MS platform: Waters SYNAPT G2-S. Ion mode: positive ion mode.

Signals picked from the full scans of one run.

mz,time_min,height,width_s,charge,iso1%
503.285,7.34,2.8e2,3,-,-
171.148,7.34,3.0e2,4,-,-
331.209,7.34,2.9e2,4,-,-
513.301,7.34,2.7e2,4,-,-
111.091,7.35,4.5e2,2,-,-
492.267,7.35,3.2e2,3,-,-
274.179,7.35,3.2e2,1,-,-
296.089,7.35,2.7e2,5,-,-
189.056,7.35,2.6e2,2,-,-
258.115,7.36,3.0e2,1,-,-
258.112,7.37,3.3e2,5,-,-
171.112,7.37,3.0e2,1,-,-
388.169,7.38,3.5e2,2,-,-
274.176,7.38,3.0e2,1,2,48
298.104,7.38,4.2e2,1,-,-
325.206,7.38,2.8e2,1,-,-
296.092,7.39,2.5e2,2,-,-
463.241,7.40,3.8e2,2,1,44
279.090,7.40,4.0e2,1,-,-
59.060,7.40,3.5e2,2,-,-
503.280,7.41,4.5e2,1,-,-
421.229,7.41,3.0e2,1,-,-
274.177,7.41,4.0e2,1,-,-
359.158,7.41,3.4e2,1,1,35
171.149,7.41,3.0e2,2,-,-
388.174,7.43,3.6e2,3,-,-
325.154,7.43,2.9e2,2,-,-
421.232,7.43,2.6e2,1,-,-
170.127,7.44,3.5e2,2,-,-
325.210,7.44,2.5e2,1,-,-
170.125,7.44,2.6e2,2,-,-
489.257,7.45,3.1e2,2,-,-
292.136,7.45,3.1e2,2,-,-
444.246,7.45,3.2e2,2,-,-
274.180,7.46,3.4e2,2,2,53
347.160,7.46,3.2e2,3,-,-
331.211,7.46,2.8e2,3,-,-
558.316,7.47,2.8e2,2,-,-
258.114,7.47,4.5e2,1,-,-
421.233,7.48,2.9e2,2,-,-
